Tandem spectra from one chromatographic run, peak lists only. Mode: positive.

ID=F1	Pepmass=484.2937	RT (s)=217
- 142.939:8
- 145.122:5
- 147.107:8
- 164.920:6
- 191.126:9
- 202.125:9
- 208.961:10
- 276.140:6
- 279.172:5
- 322.136:6
- 350.932:6
- 394.863:5
- 404.824:7
- 407.230:5
- 408.871:6
- 441.036:6
- 442.807:4
- 443.199:9
- 448.424:8
- 462.005:4
- 465.289:6
- 473.265:15
- 484.292:100
END

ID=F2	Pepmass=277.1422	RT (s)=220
- 80.949:5
- 152.949:7
- 178.083:14
- 196.982:5
- 212.945:6
- 225.062:9
- 258.001:11
- 275.281:24
- 277.144:100
END

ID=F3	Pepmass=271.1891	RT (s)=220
- 88.074:9
- 95.084:6
- 123.119:8
- 176.143:8
- 206.197:7
- 212.905:8
- 217.198:6
- 255.171:9
- 271.191:100
END

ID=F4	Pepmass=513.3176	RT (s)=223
- 76.035:11
- 89.059:9
- 147.099:9
- 149.131:10
- 159.137:12
- 168.941:15
- 169.109:16
- 187.114:11
- 188.934:11
- 197.005:10
- 210.968:9
- 226.819:6
- 231.207:8
- 295.175:9
- 297.253:11
- 305.986:11
- 328.866:17
- 339.245:8
- 381.832:9
- 410.322:7
- 421.229:8
- 458.267:9
- 470.944:8
- 487.111:7
- 499.163:7
- 505.373:7
- 510.299:11
- 513.316:100
END

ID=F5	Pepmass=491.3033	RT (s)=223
- 90.978:5
- 103.073:13
- 147.102:20
- 161.117:6
- 165.089:5
- 191.115:12
- 226.066:11
- 260.168:10
- 304.880:5
- 312.143:7
- 319.240:7
- 337.112:7
- 351.043:7
- 351.231:6
- 358.914:9
- 393.116:7
- 398.050:13
- 421.118:6
- 423.779:9
- 437.207:8
- 462.836:9
- 463.151:12
- 480.314:8
- 488.267:28
- 488.793:8
- 489.276:14
- 489.313:6
- 491.306:100
END

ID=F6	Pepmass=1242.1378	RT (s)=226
- 248.124:35
- 270.147:23
- 288.154:24
- 398.212:15
- 416.214:100
- 417.219:14
- 945.472:13
- 975.220:14
- 1083.724:15
- 1144.291:13
- 1187.008:17
- 1211.084:13
- 1231.402:16
- 1234.921:15
- 1235.797:15
- 1238.663:13
- 1240.348:22
- 1240.478:14
- 1240.609:20
- 1242.145:48
END

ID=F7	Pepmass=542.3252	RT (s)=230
- 80.945:49
- 83.085:68
- 99.073:38
- 103.073:86
- 130.100:57
- 147.101:51
- 147.120:38
- 165.023:40
- 165.099:52
- 216.129:59
- 229.998:51
- 256.055:57
- 282.100:43
- 360.711:67
- 366.927:44
- 374.731:51
- 404.889:56
- 409.310:79
- 412.849:100
- 433.028:73
- 441.820:43
- 463.281:57
- 468.269:40
- 475.006:60
- 483.140:41
- 504.238:59
- 512.444:57
- 533.693:62
END

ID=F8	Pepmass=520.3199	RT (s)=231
- 117.055:7
- 124.125:6
- 147.092:8
- 147.111:5
- 158.099:9
- 161.119:10
- 183.130:5
- 191.136:5
- 192.132:6
- 245.145:8
- 257.019:4
- 267.167:9
- 328.915:4
- 332.959:7
- 334.295:7
- 345.278:4
- 346.793:5
- 405.038:4
- 418.880:6
- 424.165:4
- 453.122:6
- 459.090:6
- 469.066:7
- 477.120:5
- 493.013:6
- 517.320:20
- 517.823:9
- 520.319:100
END

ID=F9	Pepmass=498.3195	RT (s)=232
- 87.080:44
- 103.075:24
- 115.958:47
- 136.073:35
- 149.136:37
- 177.038:31
- 183.127:43
- 349.179:36
- 358.224:22
- 402.243:29
- 411.164:26
- 419.203:42
- 419.260:22
- 420.897:34
- 429.227:38
- 435.173:32
- 458.974:23
- 479.288:20
- 496.309:100
END

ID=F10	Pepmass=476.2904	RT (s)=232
- 103.078:26
- 147.104:100
- 175.032:34
- 191.134:24
- 221.939:38
- 253.007:38
- 287.136:21
- 299.142:25
- 328.870:19
- 360.783:38
- 393.317:45
- 395.317:35
- 400.284:31
- 408.862:26
- 409.272:18
- 412.847:20
- 415.288:35
- 425.150:23
- 428.326:47
- 433.098:21
- 438.298:16
- 439.243:32
- 453.214:18
- 473.336:36
- 474.227:20
- 474.334:25
END

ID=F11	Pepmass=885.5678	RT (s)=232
- 151.044:14
- 195.078:8
- 201.130:16
- 212.171:8
- 266.972:10
- 305.833:8
- 334.008:14
- 412.226:8
- 448.194:9
- 462.202:8
- 483.212:9
- 538.312:12
- 543.293:8
- 591.936:10
- 717.094:8
- 721.482:8
- 765.720:9
- 776.968:10
- 784.942:8
- 802.672:9
- 814.807:8
- 822.972:10
- 835.407:12
- 843.125:13
- 845.376:18
- 877.630:11
- 882.611:8
- 885.572:100
END

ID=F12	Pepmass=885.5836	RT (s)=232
- 225.141:11
- 226.168:12
- 252.070:10
- 270.135:9
- 270.972:12
- 274.891:9
- 281.938:9
- 313.158:10
- 344.374:11
- 374.206:14
- 582.524:10
- 645.303:9
- 657.220:8
- 690.979:10
- 702.784:9
- 751.048:24
- 751.140:11
- 791.017:9
- 805.917:13
- 822.707:10
- 835.387:10
- 842.045:9
- 858.525:8
- 860.067:12
- 882.441:16
- 883.445:9
- 883.748:19
- 885.582:100
END

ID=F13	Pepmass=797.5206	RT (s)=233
- 217.082:12
- 259.921:9
- 328.894:7
- 386.884:6
- 386.992:13
- 399.281:7
- 428.209:6
- 531.205:12
- 536.101:11
- 536.845:10
- 565.323:12
- 571.975:7
- 582.224:11
- 620.978:7
- 635.272:13
- 688.938:7
- 693.356:8
- 696.035:13
- 706.941:12
- 720.387:12
- 733.791:6
- 749.779:16
- 766.936:8
- 795.260:7
- 795.469:6
- 797.520:100
END

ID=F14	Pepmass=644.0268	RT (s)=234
- 83.022:87
- 89.064:52
- 115.078:100
- 185.135:65
- 283.246:69
- 334.846:37
- 389.236:40
- 400.054:52
- 411.337:44
- 411.943:46
- 418.203:52
- 422.890:42
- 429.138:79
- 447.225:63
- 451.013:87
- 467.272:52
- 467.304:85
- 473.208:48
- 477.268:48
- 513.211:50
- 532.798:63
- 541.871:67
- 544.948:73
- 546.016:69
- 551.220:62
- 581.018:38
- 599.120:50
- 641.282:40
END

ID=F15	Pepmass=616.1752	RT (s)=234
- 120.080:8
- 214.077:13
- 247.997:7
- 254.924:9
- 301.008:8
- 313.115:8
- 325.182:8
- 348.831:10
- 432.172:10
- 455.989:8
- 473.163:9
- 475.992:7
- 481.362:9
- 498.150:10
- 540.996:8
- 546.576:8
- 556.167:8
- 557.158:17
- 558.161:12
- 559.781:9
- 573.300:10
- 574.004:8
- 599.236:9
- 613.341:8
- 614.092:8
- 614.178:13
- 614.272:7
- 616.175:100
END

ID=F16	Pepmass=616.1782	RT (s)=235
- 101.095:5
- 131.070:7
- 165.936:6
- 269.994:7
- 288.694:6
- 288.932:5
- 290.942:5
- 336.946:5
- 346.203:5
- 354.997:6
- 365.322:6
- 449.234:6
- 458.971:6
- 477.982:12
- 497.128:7
- 498.150:9
- 499.166:5
- 508.979:7
- 519.876:7
- 520.307:5
- 557.168:43
- 558.026:9
- 558.160:14
- 559.186:8
- 606.589:7
- 612.925:6
- 614.179:14
- 616.178:100
END

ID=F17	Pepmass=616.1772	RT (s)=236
- 89.054:3
- 141.090:4
- 147.100:4
- 181.024:4
- 247.902:3
- 267.937:4
- 301.119:5
- 335.223:3
- 359.118:3
- 393.984:3
- 447.170:5
- 494.191:4
- 497.146:4
- 498.143:4
- 499.147:7
- 511.153:3
- 528.851:3
- 557.098:6
- 557.164:17
- 558.155:8
- 558.195:6
- 559.143:3
- 599.009:3
- 600.197:3
- 602.160:3
- 614.052:3
- 614.178:11
- 616.173:100
END

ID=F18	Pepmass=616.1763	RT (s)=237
- 103.074:3
- 147.106:4
- 176.126:3
- 190.972:4
- 233.191:5
- 246.916:6
- 275.170:4
- 287.947:4
- 299.140:3
- 347.297:4
- 357.852:3
- 371.959:5
- 415.968:3
- 428.903:3
- 483.125:4
- 495.448:5
- 498.146:4
- 499.155:5
- 540.035:5
- 555.136:4
- 557.167:23
- 558.165:7
- 559.156:7
- 589.863:4
- 590.763:3
- 613.366:4
- 614.190:8
- 616.175:100
END

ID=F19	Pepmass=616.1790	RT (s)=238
- 133.076:3
- 147.105:3
- 225.103:3
- 228.910:11
- 244.925:3
- 247.932:4
- 248.916:3
- 289.945:5
- 314.060:4
- 391.971:3
- 411.972:3
- 424.874:4
- 474.867:3
- 477.989:4
- 483.116:3
- 498.146:3
- 499.147:5
- 499.874:4
- 501.056:3
- 507.550:3
- 556.191:3
- 557.171:13
- 558.074:3
- 558.168:8
- 559.175:5
- 606.219:3
- 614.187:8
- 616.175:100
END

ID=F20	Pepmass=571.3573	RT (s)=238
- 89.061:14
- 191.144:10
- 205.148:12
- 206.144:13
- 259.137:10
- 267.164:23
- 279.199:10
- 310.210:12
- 348.854:7
- 374.840:7
- 378.320:13
- 396.320:7
- 405.247:9
- 407.130:12
- 416.342:17
- 420.999:8
- 427.760:8
- 446.025:12
- 474.783:7
- 515.803:11
- 524.012:12
- 537.976:11
- 545.696:9
- 562.764:10
- 564.529:11
- 568.847:16
- 569.195:10
- 571.351:100
END

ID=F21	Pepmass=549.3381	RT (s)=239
- 80.946:7
- 101.057:6
- 133.083:8
- 145.103:6
- 148.108:6
- 158.907:5
- 167.114:14
- 214.142:7
- 216.139:7
- 233.935:7
- 262.918:5
- 284.930:6
- 300.935:6
- 303.063:5
- 370.137:5
- 393.243:5
- 412.295:7
- 413.262:5
- 420.136:6
- 458.562:8
- 484.858:6
- 503.012:5
- 529.932:9
- 547.208:5
- 547.344:5
- 547.754:7
- 547.837:8
- 549.346:100
END

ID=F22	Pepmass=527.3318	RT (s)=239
- 87.044:9
- 101.057:9
- 103.076:7
- 117.050:8
- 138.097:7
- 191.128:7
- 192.127:7
- 213.111:9
- 251.951:7
- 305.962:6
- 359.035:8
- 381.078:8
- 407.671:10
- 408.882:6
- 432.714:10
- 447.898:4
- 448.931:7
- 449.107:6
- 451.669:5
- 454.268:4
- 457.336:8
- 468.840:5
- 469.728:7
- 483.341:8
- 499.215:8
- 507.210:6
- 527.328:100
END

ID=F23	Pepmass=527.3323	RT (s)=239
- 101.062:9
- 103.075:4
- 133.082:4
- 148.111:6
- 154.114:13
- 161.113:10
- 175.134:5
- 187.120:8
- 212.157:13
- 221.137:6
- 231.139:9
- 250.866:8
- 299.179:10
- 301.145:9
- 306.778:7
- 317.136:6
- 349.291:9
- 355.828:6
- 381.816:6
- 389.022:6
- 392.892:8
- 422.774:5
- 439.078:9
- 443.272:10
- 507.340:5
- 516.846:6
- 524.811:7
- 527.332:100
END

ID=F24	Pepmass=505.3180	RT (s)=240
- 89.065:12
- 103.076:7
- 137.035:8
- 149.016:12
- 161.120:12
- 165.099:12
- 172.106:12
- 179.139:12
- 180.105:10
- 188.071:12
- 191.130:12
- 205.089:16
- 219.116:7
- 227.157:14
- 262.930:12
- 263.178:11
- 273.130:10
- 304.867:12
- 311.212:8
- 366.236:18
- 400.904:6
- 437.009:9
- 443.006:7
- 460.161:7
- 487.334:13
- 488.296:8
- 502.158:8
- 505.321:100
END

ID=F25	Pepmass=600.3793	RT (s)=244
- 89.058:7
- 133.083:8
- 135.002:6
- 147.111:6
- 175.133:6
- 188.095:8
- 219.120:5
- 263.076:7
- 391.176:5
- 393.789:7
- 401.993:7
- 416.138:5
- 450.809:8
- 458.275:8
- 465.767:8
- 470.306:8
- 472.276:5
- 475.275:5
- 506.602:4
- 529.321:7
- 535.268:5
- 539.251:5
- 547.346:5
- 553.985:7
- 560.641:11
- 589.395:5
- 597.353:8
- 600.375:100
END

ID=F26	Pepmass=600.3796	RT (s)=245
- 80.947:12
- 89.060:9
- 103.072:10
- 133.085:16
- 161.118:9
- 206.932:11
- 230.937:15
- 237.113:7
- 239.151:6
- 285.121:15
- 311.139:12
- 373.151:9
- 380.200:10
- 410.740:8
- 410.858:9
- 417.929:12
- 443.938:11
- 456.856:8
- 464.919:10
- 490.023:7
- 515.989:9
- 518.970:12
- 533.279:8
- 549.341:11
- 577.264:8
- 591.388:10
- 598.419:13
- 600.373:100
END

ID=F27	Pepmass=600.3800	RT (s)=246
- 89.056:7
- 101.056:6
- 106.088:6
- 175.133:10
- 180.105:12
- 200.956:9
- 209.130:10
- 222.911:11
- 223.907:10
- 233.230:8
- 289.926:10
- 307.200:7
- 333.242:10
- 357.196:11
- 368.848:9
- 386.726:9
- 416.827:14
- 453.941:15
- 482.702:8
- 495.307:8
- 497.109:10
- 516.745:9
- 518.010:12
- 534.985:10
- 538.067:10
- 562.991:11
- 597.905:12
- 600.375:100
END

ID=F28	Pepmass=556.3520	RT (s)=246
- 103.075:4
- 126.024:4
- 142.938:8
- 187.149:4
- 191.125:9
- 193.114:5
- 205.151:5
- 235.024:5
- 249.171:4
- 253.157:4
- 280.896:5
- 336.214:4
- 413.826:4
- 421.976:6
- 422.175:4
- 425.944:4
- 433.243:4
- 440.138:5
- 475.000:7
- 476.894:4
- 485.232:4
- 512.813:4
- 520.069:4
- 520.291:5
- 521.305:5
- 535.324:5
- 539.182:4
- 556.347:100
END

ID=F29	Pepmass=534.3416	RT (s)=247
- 165.126:47
- 235.155:51
- 263.199:43
- 296.873:42
- 309.182:38
- 339.031:53
- 355.179:42
- 360.915:38
- 382.654:55
- 384.759:42
- 415.200:60
- 467.251:59
- 469.827:53
- 471.293:38
- 495.117:68
- 498.804:55
- 499.308:100
- 501.136:45
- 515.610:32
- 521.294:72
- 530.815:59
- 531.229:55
- 531.558:62
- 532.601:98
END

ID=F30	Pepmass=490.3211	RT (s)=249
- 118.086:77
- 152.141:72
- 182.109:74
- 194.124:43
- 211.134:60
- 242.868:38
- 248.925:74
- 259.859:68
- 270.231:74
- 285.137:70
- 329.194:55
- 335.106:49
- 352.934:49
- 419.351:96
- 424.509:77
- 427.231:55
- 429.217:51
- 442.231:40
- 445.845:91
- 458.330:83
- 469.331:55
- 476.952:100
- 479.325:40
END

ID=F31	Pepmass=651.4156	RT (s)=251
- 89.063:16
- 101.061:10
- 131.108:8
- 146.973:10
- 176.124:12
- 202.145:11
- 325.327:17
- 337.111:10
- 348.237:10
- 351.235:12
- 359.825:12
- 463.751:9
- 510.981:10
- 526.838:11
- 534.908:14
- 551.953:10
- 556.845:9
- 557.207:9
- 557.965:13
- 563.580:9
- 601.861:9
- 614.575:20
- 614.788:9
- 620.703:9
- 629.843:10
- 631.259:16
- 648.944:9
- 651.411:100
END

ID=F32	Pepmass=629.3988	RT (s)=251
- 81.028:8
- 102.067:6
- 103.081:7
- 191.133:5
- 220.163:6
- 223.120:6
- 227.972:5
- 278.179:10
- 303.205:7
- 333.220:5
- 343.135:6
- 346.826:5
- 361.125:5
- 405.977:5
- 407.482:10
- 424.990:8
- 437.346:6
- 450.345:6
- 512.985:6
- 529.909:4
- 533.337:4
- 540.241:5
- 567.859:8
- 571.162:7
- 613.352:5
- 626.882:7
- 627.419:4
- 629.394:100
END

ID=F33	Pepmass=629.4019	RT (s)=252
- 87.044:10
- 115.959:11
- 133.087:13
- 147.102:12
- 161.119:8
- 205.147:10
- 220.153:14
- 303.220:6
- 309.973:12
- 330.067:7
- 360.181:8
- 451.703:11
- 455.440:11
- 474.160:8
- 477.678:7
- 484.725:6
- 503.133:7
- 510.255:7
- 512.853:7
- 563.478:10
- 568.503:11
- 568.949:9
- 569.152:7
- 580.773:10
- 581.226:8
- 586.976:10
- 587.283:10
- 629.393:100
END

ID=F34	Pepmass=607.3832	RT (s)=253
- 101.051:9
- 101.096:7
- 133.088:10
- 134.016:7
- 158.910:6
- 185.076:6
- 190.900:13
- 191.130:9
- 206.030:6
- 230.144:8
- 313.051:10
- 340.783:6
- 349.019:7
- 367.374:7
- 438.768:9
- 438.927:8
- 452.819:6
- 468.251:6
- 487.065:7
- 554.605:9
- 557.949:6
- 561.364:6
- 562.290:6
- 568.041:8
- 575.343:11
- 603.854:11
- 605.410:9
- 607.390:100
END

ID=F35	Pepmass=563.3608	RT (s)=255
- 101.036:11
- 103.077:9
- 115.075:14
- 117.096:7
- 147.100:10
- 148.101:13
- 173.028:7
- 176.121:10
- 191.140:7
- 263.184:9
- 282.130:6
- 355.238:11
- 358.072:6
- 362.839:5
- 363.155:9
- 385.416:12
- 427.004:9
- 442.199:6
- 475.200:9
- 498.879:6
- 523.323:6
- 527.289:7
- 527.348:6
- 530.242:6
- 534.319:10
- 542.460:6
- 555.661:11
- 563.360:100
END

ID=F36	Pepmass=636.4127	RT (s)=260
- 103.075:100
- 175.133:35
- 187.115:26
- 255.154:39
- 279.229:29
- 309.174:42
- 326.930:28
- 327.224:38
- 366.161:31
- 441.316:20
- 457.328:35
- 469.312:74
- 478.736:36
- 492.742:24
- 529.797:28
- 542.845:27
- 552.008:26
- 570.993:50
- 573.104:24
- 575.203:23
- 576.824:24
- 579.367:34
- 590.113:24
- 594.175:27
- 595.233:23
- 600.116:29
- 600.337:27
- 634.484:30
END

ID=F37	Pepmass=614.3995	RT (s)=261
- 87.079:9
- 89.061:11
- 101.059:9
- 200.098:10
- 209.160:8
- 229.103:9
- 286.871:8
- 299.139:17
- 305.794:9
- 327.017:7
- 338.240:13
- 404.823:12
- 493.213:8
- 497.742:7
- 508.777:7
- 524.685:8
- 525.668:10
- 550.758:8
- 551.745:9
- 557.142:7
- 558.960:7
- 570.010:8
- 572.008:13
- 591.362:8
- 594.314:8
- 601.002:15
- 612.323:14
- 614.391:100
END

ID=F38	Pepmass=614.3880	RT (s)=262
- 103.074:8
- 133.086:8
- 203.970:6
- 233.885:6
- 315.181:8
- 355.015:9
- 366.943:5
- 378.181:6
- 390.145:7
- 404.237:9
- 421.414:6
- 429.126:6
- 437.723:5
- 471.806:12
- 482.215:9
- 505.125:9
- 527.829:7
- 531.937:11
- 541.291:6
- 547.300:6
- 553.314:7
- 577.749:11
- 577.862:9
- 582.255:10
- 584.239:8
- 599.226:7
- 612.424:8
- 614.390:100
END

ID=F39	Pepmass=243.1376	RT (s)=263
- 97.095:6
- 137.036:8
- 140.002:4
- 158.883:5
- 187.008:9
- 202.861:5
- 230.870:7
- 234.990:5
- 236.881:7
- 240.883:6
- 243.137:100
END

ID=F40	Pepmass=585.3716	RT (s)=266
- 89.060:8
- 210.115:6
- 212.100:11
- 212.148:9
- 215.156:11
- 276.921:7
- 297.194:8
- 299.136:6
- 302.941:7
- 369.200:5
- 406.259:6
- 451.217:7
- 459.212:6
- 471.569:8
- 479.960:5
- 494.774:7
- 500.842:7
- 525.008:9
- 535.313:6
- 536.649:6
- 545.038:6
- 547.114:7
- 564.349:7
- 579.482:5
- 583.215:7
- 583.254:28
- 583.395:13
- 585.367:100
END

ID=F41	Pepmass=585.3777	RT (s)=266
- 80.948:6
- 103.072:10
- 115.114:10
- 159.128:13
- 187.024:7
- 205.151:8
- 214.042:9
- 240.966:6
- 241.037:6
- 253.210:10
- 272.119:7
- 280.120:7
- 299.140:7
- 327.120:7
- 382.753:7
- 392.874:6
- 401.881:7
- 430.769:10
- 469.347:7
- 469.703:12
- 501.791:10
- 543.011:12
- 561.704:6
- 570.377:10
- 579.331:8
- 583.261:8
- 583.372:10
- 585.376:100
END

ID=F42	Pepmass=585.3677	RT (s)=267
- 133.087:21
- 145.125:13
- 167.127:16
- 177.114:16
- 217.122:20
- 228.120:15
- 253.138:13
- 297.120:13
- 305.209:16
- 329.849:14
- 381.061:15
- 385.160:18
- 391.234:13
- 405.022:14
- 414.749:14
- 423.809:14
- 452.767:15
- 492.978:13
- 518.808:19
- 521.131:15
- 529.044:16
- 529.328:18
- 536.253:17
- 565.101:16
- 579.375:13
- 583.258:45
- 583.854:13
- 585.373:100
END

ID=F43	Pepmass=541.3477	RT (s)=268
- 118.974:7
- 132.989:7
- 133.074:8
- 160.939:8
- 200.947:11
- 208.141:11
- 217.182:7
- 233.140:7
- 237.171:9
- 269.137:6
- 284.817:6
- 344.015:10
- 358.910:8
- 369.020:6
- 373.226:8
- 422.791:7
- 483.229:8
- 491.270:9
- 502.404:15
- 503.326:9
- 539.343:13
- 539.410:7
- 539.570:13
- 541.343:100
END

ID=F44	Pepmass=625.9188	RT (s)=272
- 81.032:3
- 133.082:2
- 168.073:3
- 285.953:4
- 343.223:3
- 413.977:4
- 414.372:2
- 417.653:3
- 431.348:4
- 475.936:3
- 484.681:3
- 490.683:2
- 539.988:4
- 540.020:3
- 556.564:3
- 557.392:3
- 558.159:2
- 577.517:3
- 578.343:3
- 583.276:4
- 592.873:3
- 598.325:2
- 622.025:31
- 622.897:3
- 623.033:100
- 623.939:3
- 623.978:2
- 624.035:23
END

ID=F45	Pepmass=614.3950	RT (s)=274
- 80.950:6
- 82.944:6
- 87.044:7
- 101.099:9
- 186.126:9
- 191.134:7
- 222.139:15
- 236.115:4
- 297.132:7
- 299.135:6
- 339.293:8
- 341.077:8
- 389.668:5
- 417.243:8
- 420.160:6
- 447.202:6
- 457.168:5
- 460.982:7
- 481.220:9
- 505.300:6
- 517.060:5
- 520.902:9
- 550.901:7
- 563.330:13
- 577.235:7
- 589.018:6
- 611.388:6
- 614.386:100
END

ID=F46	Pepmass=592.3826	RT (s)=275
- 89.067:15
- 95.089:18
- 115.112:9
- 127.016:9
- 133.086:10
- 161.042:8
- 177.115:7
- 250.936:6
- 261.152:8
- 298.124:8
- 309.328:9
- 337.326:7
- 417.386:11
- 432.270:7
- 454.673:9
- 454.902:7
- 471.701:7
- 509.733:7
- 512.817:7
- 535.004:6
- 548.165:7
- 550.215:8
- 567.970:9
- 571.331:8
- 572.828:9
- 589.370:16
- 590.410:12
- 592.386:100
END

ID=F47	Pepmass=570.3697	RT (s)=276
- 103.076:15
- 134.091:13
- 147.102:7
- 186.980:8
- 203.160:13
- 237.156:16
- 249.185:8
- 251.992:7
- 278.129:16
- 375.958:12
- 387.256:8
- 404.233:6
- 413.000:6
- 424.753:8
- 438.131:11
- 446.321:11
- 447.326:5
- 505.206:13
- 505.808:5
- 529.829:12
- 530.816:7
- 533.326:11
- 537.146:6
- 553.266:9
- 567.875:14
- 570.365:100
END

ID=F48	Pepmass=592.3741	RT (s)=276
- 85.065:10
- 103.076:11
- 117.089:13
- 123.039:9
- 145.121:11
- 186.123:12
- 215.145:11
- 243.102:10
- 246.031:8
- 268.809:6
- 369.280:12
- 373.214:5
- 380.776:8
- 385.249:10
- 411.806:10
- 412.802:9
- 422.995:9
- 435.937:10
- 451.786:9
- 454.817:8
- 461.241:7
- 490.795:13
- 502.175:8
- 526.663:7
- 570.107:11
- 589.241:9
- 590.414:11
- 592.376:100
END

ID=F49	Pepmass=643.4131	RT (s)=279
- 101.039:9
- 185.143:10
- 234.139:6
- 240.162:13
- 272.807:8
- 284.818:8
- 286.906:8
- 331.271:10
- 429.053:7
- 438.733:9
- 438.944:11
- 442.736:11
- 464.216:9
- 477.719:9
- 489.176:7
- 507.887:9
- 521.258:8
- 523.343:7
- 532.690:10
- 570.973:9
- 581.803:8
- 584.625:8
- 587.346:9
- 603.716:7
- 623.046:9
- 629.753:11
- 641.404:10
- 643.410:100
END

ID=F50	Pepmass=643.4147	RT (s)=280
- 89.061:10
- 129.090:9
- 133.091:11
- 145.123:11
- 153.007:11
- 167.071:14
- 179.101:9
- 203.132:11
- 249.180:8
- 258.171:13
- 263.172:8
- 273.169:17
- 281.184:10
- 285.168:11
- 289.172:11
- 315.000:8
- 333.246:11
- 390.854:9
- 394.850:8
- 431.387:14
- 432.749:9
- 560.992:8
- 561.586:8
- 587.679:7
- 603.195:8
- 641.340:10
- 641.428:10
- 643.418:100
END

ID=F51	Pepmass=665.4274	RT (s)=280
- 131.072:12
- 161.115:7
- 295.187:8
- 307.695:6
- 319.166:9
- 325.700:12
- 438.892:6
- 442.030:6
- 447.177:11
- 476.711:7
- 518.689:6
- 542.128:8
- 542.346:7
- 568.186:7
- 621.991:5
- 622.062:8
- 623.788:7
- 628.737:12
- 662.940:6
- 665.428:100
END

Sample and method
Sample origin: Homo sapiens
Acquired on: maXis
Preparation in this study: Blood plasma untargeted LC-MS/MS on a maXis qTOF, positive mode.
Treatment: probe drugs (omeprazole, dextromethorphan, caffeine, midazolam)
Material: blood plasma
Time: 360 min after dosing
Clinical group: before antibiotics
Method: LC-MS/MS positive mode maXis
Project: INN - Drug Metabolism Blood
Accession: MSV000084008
